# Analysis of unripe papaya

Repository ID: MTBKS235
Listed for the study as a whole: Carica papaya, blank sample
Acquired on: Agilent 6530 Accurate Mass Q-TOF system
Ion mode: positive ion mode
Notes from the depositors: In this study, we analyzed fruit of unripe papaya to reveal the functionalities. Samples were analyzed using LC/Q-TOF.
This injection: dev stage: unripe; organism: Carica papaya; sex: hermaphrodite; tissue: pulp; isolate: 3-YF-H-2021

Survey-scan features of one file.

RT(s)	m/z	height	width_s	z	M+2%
126	199.022	2.2e3	5	-	-
126	464.068	1.9e3	9	-	-
126	342.132	1.7e3	2	-	-
126	462.074	1.7e3	5	-	-
126	465.064	1.6e3	8	-	-
126	295.008	1.6e3	6	-	-
126	216.119	1.5e3	6	-	-
126	649.262	1.4e3	4	-	-
126	234.989	2.5e3	11	-	-
126	483.073	2.3e3	12	-	-
126	208.030	2.1e3	1	-	-
126	539.187	1.3e3	5	-	-
127	330.135	2.2e3	7	-	-
127	307.011	1.4e3	4	-	-
127	479.041	1.4e3	4	-	-
127	162.104	3.9e3	2	-	-
127	298.060	3.6e3	6	-	-
127	482.074	2.5e3	7	-	-
127	375.111	2.2e3	5	-	-
127	377.135	1.7e3	3	-	-
127	482.140	1.5e3	3	-	-
127	275.073	1.4e3	5	-	-
127	232.115	1.4e3	5	-	-
127	249.107	2.2e3	2	-	-
127	340.164	2.0e3	2	-	-
127	484.174	1.7e3	4	-	-
127	216.980	1.6e3	10	-	-
127	599.270	1.5e3	4	-	-
127	314.110	1.4e3	2	-	-
127	275.157	3.5e3	7	1	-
127	290.576	3.3e3	9	-	-
127	497.048	3.2e3	10	-	-
127	254.118	2.5e3	9	-	-
127	213.062	2.1e3	3	-	-
127	189.076	1.8e3	2	-	-
127	207.049	1.6e3	1	-	-
127	257.143	1.6e3	3	-	-
127	257.082	1.4e3	6	-	-
128	191.038	3.1e3	10	-	-
128	332.965	2.3e3	4	-	-
128	470.171	2.2e3	11	1	-
128	73.029	2.2e3	15	-	-
128	186.967	1.5e3	5	-	-
128	184.063	3.2e3	7	-	-
128	211.072	1.8e3	3	-	-
128	411.091	1.7e3	5	-	-
128	275.996	1.6e3	2	-	-
128	364.098	1.3e3	2	-	-
128	162.109	3.3e3	2	-	-
128	247.090	1.7e3	1	-	-
128	167.018	1.3e3	8	-	-
128	513.024	2.7e3	11	-	-
128	312.068	1.3e3	2	-	-
129	143.024	3.2e3	10	-	-
129	209.126	2.3e3	8	-	-
129	174.544	1.2e3	7	-	-
129	183.550	3.1e3	9	-	-
129	238.036	2.0e3	3	-	-
129	411.153	1.4e3	4	-	-
129	185.029	1.2e3	1	-	-
129	289.131	3.7e3	2	-	-
129	205.078	2.8e3	2	-	-
129	206.097	2.1e3	6	-	-
129	124.034	2.3e3	3	-	-
129	129.053	2.1e3	7	-	-
130	203.100	1.6e3	3	-	-
130	151.031	1.5e3	4	-	-
130	134.063	2.7e3	2	-	-
130	325.031	1.6e3	2	-	-
130	215.047	1.5e3	2	-	-
130	323.119	2.4e3	1	-	-
130	124.036	2.2e3	3	-	-
130	265.103	2.1e3	2	-	-
130	413.105	1.9e3	3	-	-
130	212.105	1.4e3	6	-	-
130	207.052	2.5e3	7	-	-
130	232.119	1.9e3	2	-	-
130	261.105	1.6e3	2	-	-
131	326.123	1.6e3	3	-	-
131	410.049	1.4e3	4	-	-
131	343.188	1.2e3	2	-	-
131	295.247	1.9e3	3	-	-
131	225.080	1.6e3	3	-	-
131	131.044	1.5e3	7	-	-
131	332.961	3.0e3	10	-	-
131	154.048	1.5e3	3	-	-
131	161.048	1.5e3	4	-	-
131	468.133	1.3e3	2	-	-
131	411.162	1.2e3	2	-	-
131	174.968	1.2e3	10	-	-
131	128.067	2.7e3	6	-	-
131	249.108	2.1e3	3	-	-
131	306.076	1.8e3	4	-	-
131	130.086	1.7e3	3	-	-
131	238.035	1.6e3	2	-	-
131	174.970	1.3e3	2	-	-
132	398.990	2.1e3	9	-	-
132	251.044	1.5e3	4	-	-
132	211.074	1.4e3	2	-	-
132	263.014	2.9e3	7	-	-
132	148.090	1.9e3	2	-	-
132	311.121	1.9e3	3	-	-
132	122.537	1.5e3	10	-	-
132	265.105	2.0e3	3	-	-
132	421.142	3.7e3	9	1	-
132	482.079	2.1e3	3	-	-
132	400.093	1.7e3	4	-	-
132	468.127	1.7e3	2	-	-
132	309.267	1.5e3	2	-	-
132	276.001	1.3e3	3	-	-
132	295.011	1.3e3	3	-	-
133	470.181	3.4e3	5	-	-
133	203.045	3.3e3	1	-	-
133	367.166	2.5e3	6	-	-
133	234.097	1.7e3	2	-	-
133	117.055	1.4e3	6	-	-
133	113.532	1.4e3	9	-	-
133	122.963	1.2e3	9	-	-
133	280.994	2.8e3	8	-	-
133	189.038	2.7e3	27	-	-
133	445.077	1.5e3	3	-	-
133	268.119	1.7e3	2	-	-
133	221.027	1.3e3	4	-	-
133	361.156	1.3e3	1	-	-
133	158.970	2.6e3	4	-	-
134	211.077	2.1e3	4	-	-
134	151.034	2.5e3	5	-	-
134	265.020	2.3e3	7	-	-
134	110.009	3.6e3	7	-	-
134	265.098	1.8e3	1	-	-
134	199.100	1.6e3	2	-	-
134	168.055	1.5e3	5	-	-
134	149.952	1.3e3	5	-	-
134	97.968	1.6e3	6	-	-
134	134.058	1.6e3	4	-	-
134	161.977	1.4e3	4	-	-
135	300.127	1.5e3	3	-	-
135	124.029	1.3e3	2	-	-
135	194.100	2.2e3	6	-	-
135	179.054	1.7e3	1	-	-
135	232.042	2.0e3	3	-	-
135	289.083	1.6e3	2	-	-
135	181.083	1.9e3	5	-	-
136	392.151	2.8e3	6	-	-
136	290.121	2.7e3	4	-	-
136	291.123	2.7e3	1	-	-
136	233.049	2.6e3	1	-	-
136	517.119	2.1e3	5	-	-
136	146.046	2.0e3	2	-	-
136	283.137	1.8e3	4	-	-
136	128.038	1.6e3	4	-	-
136	340.124	1.2e3	1	-	-
136	231.132	2.3e3	2	-	-
136	339.059	2.9e3	2	-	-
136	136.060	2.3e3	6	-	-
136	359.141	2.2e3	9	-	-
136	335.141	1.9e3	5	-	-
136	203.097	1.7e3	6	-	-
136	365.141	1.6e3	5	-	-
136	136.025	1.4e3	2	-	-
136	499.109	1.3e3	6	-	-
136	406.175	1.3e3	4	-	-
136	174.107	3.7e3	2	-	-
136	162.075	3.6e3	5	-	-
136	152.055	3.3e3	5	-	-
136	233.117	2.5e3	2	-	-
136	284.100	2.5e3	4	-	-
136	299.128	2.1e3	2	-	-
136	369.149	2.0e3	4	-	-
136	350.141	1.9e3	8	-	-
136	278.573	1.8e3	2	-	-
136	412.150	1.8e3	3	-	-
136	615.176	1.7e3	6	-	-
136	664.161	1.4e3	3	-	-
136	389.607	1.3e3	5	-	-
136	114.053	1.2e3	7	-	-
136	558.158	1.2e3	4	-	-
136	301.128	1.2e3	3	-	-
137	259.093	3.8e3	2	-	-
137	141.018	3.5e3	3	-	-
137	174.110	2.7e3	2	-	-
137	338.070	2.6e3	2	-	-
137	502.116	2.3e3	4	-	-
137	148.092	2.3e3	3	-	-
137	453.168	2.3e3	6	-	-
137	172.096	1.8e3	4	-	-
137	179.050	1.7e3	4	-	-
137	232.046	1.5e3	2	-	-
137	201.128	1.5e3	2	-	-
137	284.096	2.9e3	3	-	-
137	286.123	2.5e3	3	-	-
137	131.003	2.4e3	1	-	-
137	342.136	2.3e3	8	-	-
137	428.172	2.2e3	4	-	-
137	146.037	2.2e3	2	-	-
137	186.070	2.0e3	2	-	-
137	129.017	1.9e3	4	-	-
137	359.596	1.7e3	5	-	-
137	279.117	1.6e3	2	-	-
137	378.149	1.6e3	3	-	-
